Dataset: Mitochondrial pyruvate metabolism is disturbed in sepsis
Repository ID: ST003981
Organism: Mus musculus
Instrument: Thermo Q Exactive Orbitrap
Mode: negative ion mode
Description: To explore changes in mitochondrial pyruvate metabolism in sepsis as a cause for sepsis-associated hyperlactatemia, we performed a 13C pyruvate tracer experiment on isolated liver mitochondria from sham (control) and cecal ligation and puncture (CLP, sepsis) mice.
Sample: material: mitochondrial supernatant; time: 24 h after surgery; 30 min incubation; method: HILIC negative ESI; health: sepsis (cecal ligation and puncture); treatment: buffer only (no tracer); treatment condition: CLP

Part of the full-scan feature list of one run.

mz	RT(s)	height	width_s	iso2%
172.098	977	8.1e6	43	-
246.980	979	3.3e5	109	-
128.108	980	3.4e5	44	-
271.202	982	4.1e5	75	-
175.061	983	6.8e6	6	-
175.061	987	8.5e6	11	-
270.134	987	2.8e6	60	-
147.030	987	9.8e5	8	-
100.934	988	7.8e6	5	-
176.064	990	7.1e5	24	-
239.089	992	5.8e5	42	-
288.180	993	3.4e6	97	-
352.156	993	2.5e6	390	-
300.107	993	5.1e5	33	-
141.017	994	1.1e7	4	-
198.113	994	1.6e6	75	-
369.274	994	4.9e5	37	-
175.061	995	7.0e6	8	-
111.081	995	5.5e6	24	-
156.103	996	5.8e6	214	-
353.160	996	3.6e5	255	-
112.085	998	4.6e5	39	-
115.040	998	5.2e6	58	-
191.019	999	5.1e6	45	-
225.132	1001	4.3e5	41	-
151.040	1001	5.8e5	392	-
224.129	1002	3.3e6	45	-
147.030	1002	1.1e6	19	-
260.105	1002	4.8e5	40	-
129.056	1005	5.4e6	8	-
241.105	1006	7.5e5	41	-
258.134	1008	2.0e6	44	-
141.017	1009	1.1e7	8	-
159.030	1009	1.0e7	33	-
115.040	1009	5.8e6	180	-
97.029	1009	1.0e6	40	-
147.030	1012	1.0e6	8	-
160.033	1012	5.8e5	34	-
125.024	1013	8.7e5	63	-
100.934	1018	7.8e6	5	-
129.056	1018	7.6e6	13	-
129.056	1022	1.0e7	4	-
129.056	1028	1.1e7	14	-
284.113	1028	9.4e5	40	-
141.017	1029	1.0e7	9	-
100.934	1029	7.3e6	5	-
130.059	1032	7.7e5	70	-
100.934	1033	7.4e6	3	-
286.237	1036	4.0e5	50	-
226.069	1039	8.0e5	37	-
129.056	1040	9.1e6	5	-
144.067	1040	6.3e6	41	-
116.921	1040	3.5e6	230	-
147.030	1040	9.5e5	13	-
170.082	1040	7.8e6	19	-
116.072	1040	3.4e5	41	-
100.934	1044	7.6e6	15	-
170.082	1045	7.7e6	29	-
368.152	1046	4.1e5	386	-
145.087	1047	9.2e6	21	-
171.085	1047	7.0e5	46	-
286.128	1049	1.3e6	44	-
130.944	1050	1.1e7	4	-
129.056	1051	8.1e6	17	-
282.097	1055	9.1e5	31	-
145.087	1055	1.0e7	13	-
100.934	1055	7.9e6	4	-
147.030	1055	9.7e5	8	-
100.934	1060	7.9e6	12	-
274.165	1060	1.1e6	71	-
175.097	1062	6.7e6	48	-
165.019	1062	2.0e6	27	-
143.108	1064	3.3e6	45	-
159.066	1064	1.3e6	65	-
167.035	1064	1.1e6	31	-
129.056	1065	9.9e6	9	-
187.097	1067	4.1e6	90	-
236.092	1068	5.7e5	45	-
238.071	1068	3.9e5	35	-
138.092	1069	3.5e5	80	-
286.165	1071	2.3e6	66	-
147.030	1075	9.9e5	19	-
100.934	1075	7.9e6	45	-
155.002	1075	5.2e6	131	-
157.051	1075	1.6e6	36	-
128.108	1075	9.1e5	38	-
303.191	1075	4.3e5	87	-
154.124	1076	3.1e5	43	-
205.035	1079	3.5e5	33	-
147.030	1081	9.7e5	8	-
129.056	1085	6.4e6	27	-
147.030	1087	9.4e5	2	-
147.030	1089	8.6e5	3	-
243.123	1092	3.9e5	50	-
243.170	1093	3.8e5	63	-
141.019	1095	3.2e5	8	-
147.030	1096	9.7e5	5	-
137.024	1100	1.4e6	31	-
147.030	1100	9.4e5	7	-
195.150	1101	5.6e5	50	-
155.002	1103	5.6e6	24	-
143.071	1104	2.7e6	49	-
155.002	1107	5.4e6	10	-
119.025	1107	3.1e5	560	-
181.009	1110	4.5e5	358	-
228.087	1111	5.3e5	58	-
147.030	1115	1.1e6	15	-
219.087	1116	3.6e5	29	-
100.934	1118	7.3e6	5	-
155.002	1118	5.6e6	6	-
230.139	1118	7.2e5	82	-
154.051	1118	1.1e6	32	-
147.030	1120	9.9e5	2	-
147.030	1122	1.1e6	5	-
186.113	1123	4.1e6	51	-
231.087	1124	4.1e5	33	-
187.117	1125	3.7e5	47	-
282.170	1130	3.4e5	50	-
203.092	1130	3.3e5	49	-
147.030	1134	1.0e6	5	-
212.092	1140	1.2e6	134	-
273.181	1140	4.1e5	88	-
178.087	1145	1.4e6	47	-
225.160	1146	4.5e5	47	-
147.030	1146	1.1e6	13	-
296.185	1151	6.4e5	82	-
147.030	1152	1.1e6	5	-
169.012	1152	3.5e5	166	-
260.186	1153	3.8e5	59	-
103.040	1157	5.6e6	242	-
141.019	1157	3.2e5	3	-
239.089	1159	3.4e5	41	-
285.181	1161	5.6e5	54	-
157.087	1162	1.1e7	30	-
155.002	1162	5.8e6	45	-
171.066	1162	5.0e6	28	-
99.082	1162	1.4e6	33	-
260.149	1162	1.4e6	67	-
169.017	1162	1.4e6	249	-
169.062	1162	9.2e5	26	-
221.139	1162	3.3e5	78	-
147.030	1163	1.2e6	8	-
240.087	1166	6.8e5	38	-
239.139	1168	1.2e6	38	-
282.133	1168	5.7e5	35	-
141.019	1168	4.2e5	8	-
147.030	1171	1.2e6	2	-
172.098	1172	5.3e6	132	-
155.002	1172	5.2e6	20	-
163.040	1172	6.5e5	37	-
203.128	1174	5.7e5	86	-
173.101	1175	4.5e5	43	-
141.019	1179	4.1e5	10	-
286.237	1180	8.9e5	54	-
209.079	1180	3.0e5	24	-
130.944	1181	1.1e7	6	-
199.097	1182	5.0e5	41	-
187.097	1184	5.6e6	30	-
135.045	1184	4.6e6	9	-
250.108	1185	3.1e6	11	-
147.030	1185	1.1e6	4	-
171.103	1185	3.6e6	16	-
353.160	1185	3.0e5	19	-
136.048	1187	4.3e5	19	-
97.066	1187	4.2e5	42	-
195.100	1188	7.3e5	26	-
222.149	1188	5.7e5	98	-
147.030	1193	1.1e6	9	-
251.111	1193	6.2e5	35	-
171.103	1195	4.7e6	28	-
300.216	1195	4.1e5	63	-
250.108	1196	4.7e6	28	-
252.087	1196	4.5e5	27	-
147.030	1197	1.2e6	3	-
172.106	1197	4.7e5	31	-
185.129	1199	4.1e5	42	-
353.160	1199	3.3e5	15	-
187.117	1200	4.0e5	33	-
100.077	1202	4.8e5	26	-
147.030	1202	1.2e6	3	-
214.108	1206	2.8e6	48	-
169.087	1206	1.5e6	102	-
147.041	1206	1.5e6	22	-
103.040	1212	5.4e6	56	-
147.030	1212	1.3e6	10	-
125.097	1213	8.7e5	87	-
198.113	1214	2.4e6	47	-
154.124	1214	1.2e6	23	-
215.111	1214	3.2e5	44	-
399.321	1215	3.1e5	29	-
256.227	1216	9.1e5	36	-
353.160	1216	3.4e5	15	-
141.019	1216	5.5e5	22	-
201.132	1220	5.2e5	28	-
200.129	1223	4.6e6	31	-
189.077	1223	6.5e5	33	-
224.165	1224	3.3e5	38	-
290.196	1225	3.4e5	35	-
287.196	1227	3.4e5	87	-
298.201	1228	4.7e5	35	-
246.170	1231	2.9e5	58	-
227.176	1236	3.9e5	55	-
159.098	1237	3.3e5	14	-
147.030	1238	1.2e6	44	-
272.113	1243	1.3e6	51	-
219.102	1244	3.9e5	24	-
182.118	1246	7.0e6	42	-
179.035	1246	3.4e5	28	-
195.150	1246	3.1e5	47	-
369.175	1247	3.3e5	21	-
161.107	1248	8.9e5	21	-
319.211	1248	3.5e5	17	-
241.105	1249	1.8e6	21	-
183.122	1249	7.1e5	34	-
295.201	1249	9.8e5	27	-
243.142	1249	4.8e5	39	-
185.101	1251	4.0e5	24	-
159.106	1252	9.2e5	11	-
184.098	1253	3.9e6	24	-
168.103	1253	9.8e5	49	-
159.099	1253	7.7e5	6	-
353.160	1253	3.4e5	31	-
122.061	1254	7.9e5	59	-
137.084	1255	6.6e5	23	-
124.113	1256	3.2e5	19	-
279.206	1256	3.8e6	25	-
339.227	1257	2.4e6	24	-
168.066	1258	1.2e6	67	-
253.118	1258	9.3e5	21	-
280.210	1259	6.9e5	27	-
126.092	1259	4.6e5	39	-
187.117	1260	7.6e5	31	-
186.113	1262	8.1e6	32	-
252.087	1262	5.1e5	28	-
256.118	1264	2.3e6	130	-
253.191	1264	9.2e5	29	-
259.137	1264	4.8e5	28	-
313.212	1265	1.6e6	33	-
144.103	1266	8.3e5	259	-
185.027	1268	5.1e6	31	-
189.113	1269	3.1e5	17	-
212.165	1271	4.2e6	35	-
272.186	1271	1.9e6	36	-
187.061	1271	1.0e6	55	-
328.247	1271	3.2e5	24	-
302.196	1272	7.4e5	42	-
243.123	1275	8.0e5	23	-
326.195	1276	1.2e6	28	-
147.030	1276	1.1e6	5	-
312.180	1276	9.7e5	24	-
271.154	1276	7.0e5	42	-
226.072	1276	3.1e5	141	-
353.160	1277	3.5e5	20	-
227.128	1279	2.5e6	21	-
252.123	1280	1.7e6	31	-
239.089	1280	1.0e6	18	-
100.934	1281	9.4e6	185	-
113.097	1282	8.7e6	19	-
286.237	1282	2.1e6	34	-
147.030	1282	9.4e5	21	-
246.134	1282	8.9e5	21	-
215.092	1282	6.0e5	17	-
353.160	1282	3.4e5	8	-
228.131	1282	3.2e5	19	-
214.144	1283	2.4e6	27	-
198.077	1283	4.6e5	273	-
245.139	1283	5.2e5	32	-
143.071	1284	2.8e6	28	-
367.159	1287	4.0e5	15	-
97.066	1287	3.6e5	35	-
271.202	1287	3.0e5	112	-
270.206	1287	3.0e5	26	-
197.082	1287	2.9e5	29	-
371.290	1289	3.8e5	25	-
313.248	1289	3.4e5	23	-
208.134	1290	2.8e6	111	-
87.009	1291	6.5e6	268	-
103.040	1291	6.0e6	62	-
115.040	1291	4.6e6	253	-
214.108	1291	2.8e6	34	-
269.113	1291	7.6e5	21	-
395.148	1291	7.0e5	54	-
130.087	1294	6.1e5	86	-
174.077	1296	7.1e5	18	-
298.237	1297	7.3e5	24	-
298.128	1299	7.7e5	37	-
257.150	1299	4.1e5	72	-
287.168	1299	3.3e5	35	-
173.082	1300	3.3e6	24	-
330.190	1301	6.5e5	28	-
265.130	1302	4.2e5	20	-
147.030	1303	6.1e5	5	-
156.103	1304	9.5e6	40	-
171.103	1304	5.3e6	23	-
184.098	1304	4.4e6	6	-
128.108	1304	2.0e6	23	-
157.087	1305	8.1e6	80	-
184.098	1307	4.6e6	15	-
294.131	1307	3.8e5	17	-
216.123	1307	1.2e6	20	-
171.103	1308	5.8e6	17	-
441.296	1308	5.6e5	15	-
422.202	1308	4.4e5	16	-
241.108	1308	3.0e5	36	-
242.103	1308	9.5e5	60	-
268.227	1309	3.7e5	21	-
264.136	1311	8.1e5	31	-
464.104	1311	7.5e5	43	-
386.253	1311	3.2e5	47	-
289.184	1311	2.1e6	32	-
317.206	1311	5.8e5	26	-
297.217	1311	4.0e5	24	-
388.269	1311	3.8e5	31	-
266.133	1311	3.4e5	26	-
255.072	1312	4.1e5	67	-
192.139	1312	1.8e6	28	-
241.107	1312	3.5e5	5	-
116.928	1313	1.0e7	9	-
274.165	1313	1.9e6	28	-
147.030	1316	6.6e5	14	-
241.107	1316	3.1e5	6	-
240.069	1317	3.9e5	19	-
280.154	1318	9.5e5	35	-
250.119	1318	4.5e5	26	-
116.928	1319	9.6e6	8	-
194.118	1320	6.8e5	33	-
316.175	1323	5.2e5	81	-
241.107	1323	3.5e5	6	-
211.097	1323	5.9e5	31	-
232.155	1324	3.3e5	31	-
337.284	1325	5.2e5	80	-
153.056	1326	2.1e6	92	-
125.061	1326	1.9e6	54	-
116.928	1326	1.1e7	18	-
397.306	1326	2.9e5	54	-
272.186	1329	6.1e6	24	-
213.168	1329	3.5e5	29	-
284.222	1329	4.6e6	27	-
510.328	1330	4.8e5	23	-
236.092	1330	4.7e5	19	-
529.422	1330	3.2e5	23	-
158.119	1331	6.9e6	107	-
325.248	1331	5.5e5	42	-
230.103	1332	4.3e6	20	-
199.097	1332	9.0e5	31	-
273.181	1332	6.7e5	29	-
314.232	1333	3.2e5	22	-
513.427	1333	3.0e5	14	-
268.118	1334	3.8e6	50	-
185.082	1334	3.1e6	54	-
168.139	1334	2.2e6	16	-
287.241	1334	3.9e5	33	-
220.097	1334	3.5e5	68	-
286.237	1336	2.3e6	33	-
269.121	1336	4.8e5	50	-
231.171	1337	5.4e5	23	-
186.085	1337	3.5e5	45	-
154.124	1337	8.2e5	27	-
224.129	1338	5.2e6	56	-
201.124	1338	1.6e6	19	-
227.176	1338	1.4e6	32	-
174.113	1338	1.3e6	34	-
192.103	1340	4.2e5	47	-
196.061	1341	4.5e6	17	-
226.108	1342	1.8e6	59	-
147.030	1342	7.8e5	124	-
241.127	1342	6.9e5	53	-
197.064	1343	4.0e5	15	-
255.134	1344	7.8e5	17	-
240.123	1344	5.6e6	59	-
142.087	1344	4.1e6	31	-
168.989	1344	1.2e6	14	-
212.979	1344	6.7e5	14	-
271.165	1345	5.0e5	42	-
215.184	1345	3.6e5	187	-
401.337	1345	4.0e5	33	-
346.160	1348	3.0e5	16	-
213.124	1349	3.1e6	17	-
169.050	1349	3.6e5	13	-
357.274	1349	3.3e5	47	-
237.160	1349	9.8e5	21	-
254.085	1349	8.9e5	20	-
274.201	1350	1.3e6	39	-
314.268	1350	8.6e5	16	-
319.141	1352	4.4e5	16	-
266.139	1352	1.6e6	28	-
283.117	1352	1.1e6	17	-
283.165	1352	6.1e5	20	-
209.118	1353	9.1e5	36	-
271.246	1355	1.2e6	27	-
169.050	1355	5.0e5	6	-
269.186	1355	3.9e5	48	-
230.139	1355	1.4e6	24	-
385.305	1355	3.4e5	28	-
246.134	1356	7.4e5	25	-
330.227	1356	3.1e5	23	-
155.108	1356	4.4e5	40	-
270.243	1357	6.4e6	29	-
255.171	1357	4.6e5	46	-
369.274	1357	3.1e5	27	-
